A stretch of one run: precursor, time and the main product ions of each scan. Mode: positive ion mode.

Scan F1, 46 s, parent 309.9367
mz 70.0648 intens 3; mz 84.0555 intens 3; mz 93.0691 intens 3; mz 109.0820 intens 3; mz 122.0708 intens 4; mz 154.0848 intens 5; mz 182.1532 intens 6; mz 210.0556 intens 4; mz 213.1227 intens 5; mz 222.0578 intens 9; mz 238.0860 intens 53; mz 263.9046 intens 7; mz 278.1372 intens 5; mz 278.1754 intens 7; mz 282.0756 intens 100; mz 286.9207 intens 35; mz 292.1560 intens 8; mz 292.1900 intens 10

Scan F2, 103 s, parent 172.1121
mz 107.9497 intens 2; mz 125.9608 intens 3; mz 126.0369 intens 12; mz 126.1275 intens 2; mz 130.9663 intens 4; mz 148.9769 intens 7; mz 166.9873 intens 2; mz 172.1118 intens 100

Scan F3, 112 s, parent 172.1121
mz 107.9504 intens 2; mz 125.9607 intens 2; mz 126.0369 intens 11; mz 126.1275 intens 2; mz 130.9664 intens 3; mz 148.9769 intens 7; mz 166.9877 intens 2; mz 172.1119 intens 100

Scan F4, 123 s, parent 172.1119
mz 107.9499 intens 2; mz 125.9606 intens 3; mz 126.0370 intens 11; mz 126.1276 intens 5; mz 130.9660 intens 3; mz 148.9767 intens 8; mz 166.9874 intens 2; mz 172.1118 intens 100

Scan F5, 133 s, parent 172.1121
mz 107.9496 intens 1; mz 125.9607 intens 3; mz 126.0368 intens 11; mz 126.1273 intens 2; mz 130.9660 intens 4; mz 148.9766 intens 7; mz 166.9869 intens 1; mz 172.1117 intens 100

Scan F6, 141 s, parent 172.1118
mz 107.9497 intens 1; mz 125.9609 intens 2; mz 126.0370 intens 11; mz 130.9661 intens 4; mz 148.9767 intens 9; mz 166.9868 intens 1; mz 172.1117 intens 100

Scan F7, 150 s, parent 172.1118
mz 107.9503 intens 2; mz 125.9608 intens 3; mz 126.0370 intens 11; mz 130.9667 intens 4; mz 148.9767 intens 7; mz 166.9875 intens 2; mz 172.1118 intens 100

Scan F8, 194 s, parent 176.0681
mz 60.0055 intens 2; mz 64.0578 intens 2; mz 94.8620 intens 2; mz 101.1260 intens 2; mz 136.0692 intens 2; mz 149.9504 intens 2; mz 161.0447 intens 6; mz 166.1761 intens 2; mz 176.0697 intens 100

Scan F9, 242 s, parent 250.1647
mz 57.9869 intens 11; mz 75.0233 intens 12; mz 97.0130 intens 11; mz 119.0810 intens 11; mz 132.0103 intens 13; mz 154.1504 intens 13; mz 160.0376 intens 33; mz 190.0859 intens 13; mz 195.8424 intens 13; mz 205.0966 intens 100; mz 232.1074 intens 13; mz 232.1694 intens 44

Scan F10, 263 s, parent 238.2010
mz 66.0467 intens 16; mz 75.9450 intens 20; mz 79.8801 intens 19; mz 85.0997 intens 19; mz 137.0590 intens 74; mz 164.1064 intens 21; mz 165.1277 intens 22; mz 192.1016 intens 37; mz 192.1382 intens 22; mz 193.1223 intens 100; mz 220.1700 intens 51; mz 223.1562 intens 33

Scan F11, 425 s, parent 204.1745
mz 147.0675 intens 2; mz 148.0392 intens 1; mz 161.0822 intens 1; mz 162.0912 intens 2; mz 176.1067 intens 5; mz 186.0626 intens 1; mz 186.0910 intens 2; mz 189.0783 intens 2; mz 204.1745 intens 100

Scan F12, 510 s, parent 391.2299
mz 109.1010 intens 2; mz 149.0231 intens 12; mz 355.1902 intens 2; mz 373.2196 intens 100; mz 391.2332 intens 40

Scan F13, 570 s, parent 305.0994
mz 109.0641 intens 5; mz 109.1009 intens 3; mz 119.0856 intens 4; mz 125.0951 intens 3; mz 135.0796 intens 3; mz 139.0726 intens 3; mz 147.1148 intens 4; mz 151.0752 intens 4; mz 161.0943 intens 4; mz 171.0052 intens 3; mz 191.0785 intens 3; mz 203.1059 intens 6; mz 205.1221 intens 3; mz 245.1541 intens 5; mz 247.1329 intens 4; mz 263.1659 intens 4; mz 287.1638 intens 6; mz 305.0997 intens 100

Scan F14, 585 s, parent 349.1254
mz 60.9279 intens 3; mz 63.9004 intens 3; mz 78.0018 intens 3; mz 81.9821 intens 4; mz 108.9048 intens 3; mz 119.0852 intens 3; mz 137.0957 intens 4; mz 140.0248 intens 4; mz 157.0992 intens 4; mz 197.1318 intens 4; mz 197.2211 intens 4; mz 200.1686 intens 5; mz 203.1071 intens 4; mz 243.1759 intens 6; mz 289.1808 intens 6; mz 294.9541 intens 4; mz 349.1254 intens 100

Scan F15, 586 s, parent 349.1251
mz 69.0697 intens 6; mz 83.0846 intens 3; mz 87.9446 intens 3; mz 88.9557 intens 4; mz 93.0696 intens 4; mz 95.1261 intens 3; mz 135.0539 intens 4; mz 141.9312 intens 3; mz 145.0714 intens 4; mz 149.0957 intens 3; mz 179.0698 intens 3; mz 207.0974 intens 4; mz 208.7824 intens 3; mz 211.1441 intens 4; mz 242.0562 intens 3; mz 249.1422 intens 3; mz 289.1804 intens 4; mz 349.1268 intens 100

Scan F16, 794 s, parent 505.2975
mz 287.1460 intens 2; mz 389.1205 intens 1; mz 473.2702 intens 2; mz 474.2741 intens 1; mz 505.2920 intens 100

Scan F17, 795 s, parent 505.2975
mz 287.1461 intens 2; mz 389.1181 intens 1; mz 473.2701 intens 2; mz 505.2909 intens 100

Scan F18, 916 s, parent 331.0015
mz 98.9838 intens 100; mz 100.9874 intens 3; mz 116.9946 intens 9; mz 142.1225 intens 4; mz 173.1318 intens 1; mz 174.9912 intens 2; mz 176.9887 intens 4; mz 271.1689 intens 1

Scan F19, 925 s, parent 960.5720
mz 190.0788 intens 4; mz 350.2048 intens 8; mz 393.2107 intens 9; mz 439.2152 intens 5; mz 449.2725 intens 30; mz 450.2753 intens 7; mz 506.2941 intens 22; mz 507.2952 intens 8; mz 534.2941 intens 5; mz 562.3581 intens 30; mz 563.3602 intens 5; mz 572.3449 intens 5; mz 605.3611 intens 15; mz 606.3600 intens 5; mz 633.3939 intens 13; mz 704.4290 intens 5; mz 718.4402 intens 7; mz 960.5728 intens 100

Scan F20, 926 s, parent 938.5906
mz 86.0961 intens 6; mz 143.0820 intens 2; mz 157.1334 intens 3; mz 158.1181 intens 3; mz 185.1280 intens 5; mz 185.1646 intens 12; mz 186.1122 intens 12; mz 213.1596 intens 14; mz 214.1190 intens 3; mz 215.1390 intens 5; mz 256.1663 intens 2; mz 257.1492 intens 67; mz 284.1982 intens 3; mz 300.1908 intens 3; mz 326.2434 intens 2; mz 328.1864 intens 100; mz 328.2175 intens 5; mz 399.2231 intens 37

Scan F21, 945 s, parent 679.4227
mz 68.9844 intens 1; mz 97.8603 intens 1; mz 108.1380 intens 1; mz 113.9718 intens 2; mz 128.9321 intens 2; mz 160.9010 intens 1; mz 174.2200 intens 1; mz 255.7674 intens 1; mz 274.9354 intens 2; mz 371.2031 intens 5; mz 389.2500 intens 2; mz 429.2439 intens 5; mz 471.1858 intens 1; mz 487.2852 intens 4; mz 505.3312 intens 2; mz 563.3698 intens 4; mz 621.4177 intens 17; mz 679.4224 intens 100

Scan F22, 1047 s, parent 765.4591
mz 85.9201 intens 4; mz 91.8862 intens 3; mz 100.1049 intens 4; mz 258.2847 intens 3; mz 315.8703 intens 3; mz 345.1888 intens 7; mz 349.8703 intens 4; mz 371.2415 intens 3; mz 403.2302 intens 5; mz 429.2809 intens 3; mz 447.2929 intens 3; mz 564.2473 intens 4; mz 602.6334 intens 4; mz 621.4164 intens 67; mz 675.1777 intens 3; mz 693.4380 intens 100; mz 727.4576 intens 3; mz 765.4600 intens 26

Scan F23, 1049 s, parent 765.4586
mz 181.1200 intens 4; mz 204.9131 intens 3; mz 267.2960 intens 5; mz 273.1649 intens 3; mz 359.8891 intens 4; mz 389.2506 intens 4; mz 403.2311 intens 6; mz 434.3776 intens 4; mz 557.9562 intens 4; mz 563.3781 intens 4; mz 621.4171 intens 57; mz 648.1985 intens 4; mz 675.8522 intens 4; mz 693.4393 intens 100; mz 765.4615 intens 24

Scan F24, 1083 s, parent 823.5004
mz 55.9186 intens 4; mz 101.9044 intens 4; mz 129.0131 intens 5; mz 129.0306 intens 4; mz 146.9433 intens 4; mz 189.9922 intens 4; mz 232.0701 intens 4; mz 389.2445 intens 4; mz 403.2255 intens 7; mz 520.6542 intens 4; mz 548.4413 intens 4; mz 630.7765 intens 4; mz 641.4044 intens 7; mz 679.4592 intens 63; mz 714.7551 intens 5; mz 751.4802 intens 100; mz 804.1579 intens 4; mz 823.5057 intens 29

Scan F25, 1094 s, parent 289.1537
mz 95.0851 intens 53; mz 109.1009 intens 51; mz 121.1011 intens 43; mz 147.1168 intens 45; mz 159.1161 intens 50; mz 161.1321 intens 50; mz 175.0576 intens 67; mz 189.0729 intens 39; mz 201.0727 intens 53; mz 215.0890 intens 100; mz 215.1429 intens 43; mz 229.1037 intens 46; mz 229.1584 intens 53; mz 233.0909 intens 84; mz 243.2106 intens 45; mz 271.1476 intens 39; mz 271.1700 intens 85; mz 271.2063 intens 80

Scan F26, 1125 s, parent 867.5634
mz 80.1019 intens 4; mz 132.1031 intens 4; mz 143.8379 intens 3; mz 159.8244 intens 3; mz 165.8029 intens 4; mz 228.0447 intens 3; mz 323.0375 intens 4; mz 331.2083 intens 6; mz 447.9243 intens 3; mz 449.9372 intens 4; mz 468.5569 intens 4; mz 572.1316 intens 4; mz 786.2892 intens 4; mz 795.5425 intens 100; mz 796.5381 intens 20; mz 835.7524 intens 4; mz 867.5616 intens 95

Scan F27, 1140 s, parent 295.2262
mz 57.0696 intens 55; mz 95.0852 intens 12; mz 109.1008 intens 40; mz 123.1164 intens 11; mz 135.0803 intens 11; mz 135.1167 intens 36; mz 137.0959 intens 29; mz 139.0752 intens 19; mz 149.1322 intens 30; mz 151.1479 intens 45; mz 167.1429 intens 40; mz 175.1480 intens 15; mz 177.1273 intens 20; mz 193.1584 intens 28; mz 195.1377 intens 83; mz 249.2209 intens 100; mz 267.2313 intens 25; mz 277.2162 intens 25

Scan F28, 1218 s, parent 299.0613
mz 70.8914 intens 50; mz 73.8796 intens 49; mz 95.0847 intens 82; mz 122.0699 intens 71; mz 157.0996 intens 64; mz 159.1163 intens 47; mz 169.0034 intens 53; mz 173.0954 intens 95; mz 187.1097 intens 48; mz 197.1307 intens 87; mz 215.1061 intens 51; mz 225.1619 intens 50; mz 239.1768 intens 100; mz 253.1899 intens 67; mz 261.2998 intens 50; mz 281.1858 intens 58; mz 281.2260 intens 69

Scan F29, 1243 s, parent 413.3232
mz 327.0770 intens 1; mz 328.0813 intens 7; mz 329.0839 intens 14; mz 367.2823 intens 1; mz 371.1300 intens 1; mz 413.3237 intens 100

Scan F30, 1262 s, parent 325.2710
mz 57.9730 intens 6; mz 71.9756 intens 6; mz 80.9274 intens 7; mz 81.0693 intens 7; mz 86.9140 intens 6; mz 95.0851 intens 10; mz 109.1007 intens 8; mz 149.1835 intens 7; mz 187.0304 intens 6; mz 190.1265 intens 6; mz 203.0100 intens 6; mz 218.9741 intens 6; mz 223.0737 intens 9; mz 226.0920 intens 9; mz 233.1874 intens 6; mz 242.1535 intens 6; mz 303.2567 intens 7; mz 325.2730 intens 100

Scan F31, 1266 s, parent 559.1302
mz 105.0691 intens 9; mz 149.1907 intens 9; mz 175.1471 intens 14; mz 199.7961 intens 8; mz 239.1604 intens 8; mz 239.2597 intens 9; mz 250.1919 intens 8; mz 293.2091 intens 11; mz 317.0133 intens 8; mz 338.2632 intens 19; mz 352.2839 intens 35; mz 396.2708 intens 11; mz 410.2846 intens 8; mz 426.7063 intens 8; mz 446.7435 intens 8; mz 526.3688 intens 19; mz 527.3765 intens 9; mz 559.1306 intens 100

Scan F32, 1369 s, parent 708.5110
mz 319.1407 intens 1; mz 363.1682 intens 1; mz 383.1401 intens 6; mz 439.2029 intens 35; mz 495.2654 intens 100; mz 551.3268 intens 19; mz 607.3871 intens 2

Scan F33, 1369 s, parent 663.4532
mz 57.0698 intens 2; mz 58.9259 intens 1; mz 61.9653 intens 1; mz 121.0228 intens 1; mz 227.1963 intens 1; mz 274.9205 intens 1; mz 327.0793 intens 5; mz 383.1402 intens 30; mz 439.2027 intens 80; mz 495.2651 intens 100; mz 514.1331 intens 1; mz 514.6653 intens 1; mz 551.3289 intens 5; mz 609.4931 intens 1

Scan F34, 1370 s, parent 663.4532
mz 57.0696 intens 1; mz 147.1172 intens 1; mz 307.1088 intens 2; mz 327.0772 intens 5; mz 363.1712 intens 1; mz 383.1403 intens 27; mz 439.2025 intens 79; mz 495.2651 intens 100; mz 551.3258 intens 7

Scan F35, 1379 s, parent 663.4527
mz 60.9239 intens 1; mz 72.0275 intens 1; mz 124.1514 intens 1; mz 125.0369 intens 1; mz 147.1152 intens 1; mz 152.8402 intens 1; mz 197.2536 intens 1; mz 255.8430 intens 2; mz 258.9560 intens 1; mz 264.3237 intens 2; mz 325.0941 intens 2; mz 327.0749 intens 4; mz 383.1397 intens 28; mz 439.2028 intens 77; mz 495.2649 intens 100; mz 551.3268 intens 6; mz 552.2874 intens 1; mz 569.9662 intens 1

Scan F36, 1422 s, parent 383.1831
mz 51.9905 intens 2; mz 54.0407 intens 2; mz 64.0249 intens 2; mz 69.0089 intens 3; mz 105.9751 intens 2; mz 142.9382 intens 58; mz 160.9484 intens 5; mz 235.8642 intens 3; mz 255.8176 intens 3; mz 267.2698 intens 3; mz 291.7852 intens 3; mz 300.1869 intens 3; mz 303.2274 intens 3; mz 327.0757 intens 5; mz 334.3512 intens 3; mz 347.9702 intens 3; mz 359.0704 intens 2; mz 383.1828 intens 100

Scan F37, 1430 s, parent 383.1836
mz 56.9522 intens 4; mz 118.8525 intens 4; mz 127.8486 intens 4; mz 142.9383 intens 77; mz 148.1928 intens 4; mz 154.9130 intens 5; mz 160.9482 intens 4; mz 196.1661 intens 4; mz 205.1132 intens 4; mz 262.1827 intens 4; mz 286.1687 intens 4; mz 360.7570 intens 4; mz 383.1831 intens 100

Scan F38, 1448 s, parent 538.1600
mz 91.0571 intens 27; mz 149.0448 intens 23; mz 167.0554 intens 62; mz 168.0549 intens 9; mz 169.0523 intens 19; mz 239.0945 intens 9; mz 241.0917 intens 7; mz 281.0510 intens 7; mz 285.0266 intens 7; mz 299.0615 intens 87; mz 300.0617 intens 36; mz 301.0589 intens 100; mz 344.9737 intens 11; mz 345.9748 intens 12; mz 346.9738 intens 34; mz 359.0269 intens 7; mz 361.0270 intens 12; mz 417.0317 intens 10

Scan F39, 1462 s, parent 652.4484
mz 66.9279 intens 1; mz 71.0854 intens 5; mz 89.0592 intens 2; mz 175.1474 intens 2; mz 251.0471 intens 2; mz 295.7043 intens 1; mz 321.1247 intens 3; mz 327.0775 intens 20; mz 391.2039 intens 2; mz 397.1557 intens 56; mz 467.2341 intens 100; mz 537.3120 intens 67; mz 560.1367 intens 2; mz 622.5552 intens 1; mz 630.3814 intens 1

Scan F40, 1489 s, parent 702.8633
mz 90.9763 intens 32; mz 158.9639 intens 70; mz 226.9512 intens 100

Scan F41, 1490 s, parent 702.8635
mz 60.0385 intens 4; mz 77.9711 intens 5; mz 90.9762 intens 31; mz 97.0463 intens 5; mz 109.0440 intens 5; mz 114.9846 intens 6; mz 139.1400 intens 6; mz 143.9868 intens 5; mz 158.9639 intens 61; mz 160.8415 intens 5; mz 168.1482 intens 5; mz 171.9814 intens 6; mz 222.2599 intens 5; mz 226.9512 intens 100; mz 320.2553 intens 6; mz 479.9212 intens 5; mz 497.9689 intens 5; mz 586.8038 intens 5

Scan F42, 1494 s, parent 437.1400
mz 116.9717 intens 19; mz 191.0362 intens 60; mz 203.0364 intens 21; mz 205.0519 intens 59; mz 207.0311 intens 44; mz 217.0517 intens 18; mz 232.0757 intens 41; mz 233.0831 intens 92; mz 246.0909 intens 77; mz 247.0987 intens 42; mz 260.1068 intens 22; mz 273.1156 intens 22; mz 274.1227 intens 20; mz 311.1511 intens 32; mz 334.1672 intens 100; mz 409.1180 intens 18; mz 414.1234 intens 38; mz 432.1342 intens 80

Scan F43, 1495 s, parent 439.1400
mz 193.0316 intens 65; mz 205.0328 intens 20; mz 207.0467 intens 41; mz 209.0266 intens 47; mz 219.0474 intens 16; mz 233.0615 intens 19; mz 234.0703 intens 44; mz 235.0783 intens 100; mz 248.0859 intens 79; mz 249.0941 intens 32; mz 251.0733 intens 16; mz 262.1020 intens 16; mz 275.1097 intens 23; mz 276.1179 intens 25; mz 313.1457 intens 22; mz 336.1623 intens 79; mz 416.1198 intens 34; mz 434.1297 intens 79

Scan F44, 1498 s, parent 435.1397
mz 91.0541 intens 3; mz 131.0854 intens 6; mz 145.1008 intens 3; mz 229.0295 intens 3; mz 269.0985 intens 5; mz 271.0783 intens 3; mz 321.0075 intens 3; mz 351.0712 intens 6; mz 367.0656 intens 9; mz 369.0811 intens 24; mz 379.0867 intens 4; mz 387.0917 intens 3; mz 389.1074 intens 34; mz 394.1107 intens 4; mz 407.1184 intens 100; mz 412.1232 intens 45; mz 430.1342 intens 28; mz 435.1383 intens 5

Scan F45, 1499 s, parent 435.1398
mz 91.0534 intens 3; mz 131.0855 intens 6; mz 145.1002 intens 3; mz 178.9776 intens 3; mz 267.0811 intens 4; mz 269.0987 intens 6; mz 351.0717 intens 6; mz 365.0685 intens 4; mz 367.0659 intens 8; mz 369.0808 intens 22; mz 379.0849 intens 4; mz 387.0917 intens 5; mz 389.1070 intens 31; mz 394.1100 intens 4; mz 407.1181 intens 100; mz 412.1236 intens 38; mz 430.1340 intens 24; mz 435.1375 intens 3

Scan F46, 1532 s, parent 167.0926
mz 79.0541 intens 41; mz 81.0441 intens 13; mz 93.0687 intens 8; mz 107.0848 intens 9; mz 111.0431 intens 6; mz 121.0511 intens 9; mz 121.0642 intens 6; mz 122.0712 intens 74; mz 125.0587 intens 9; mz 125.0821 intens 100; mz 139.0740 intens 10; mz 139.0977 intens 52; mz 140.0813 intens 6; mz 149.0231 intens 24; mz 149.0583 intens 10; mz 150.0652 intens 12; mz 152.0613 intens 6; mz 167.0916 intens 85

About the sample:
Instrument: Q Exactive
Study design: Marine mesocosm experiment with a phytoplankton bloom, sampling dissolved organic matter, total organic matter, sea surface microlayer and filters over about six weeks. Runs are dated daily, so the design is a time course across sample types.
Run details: run type: blank
Title: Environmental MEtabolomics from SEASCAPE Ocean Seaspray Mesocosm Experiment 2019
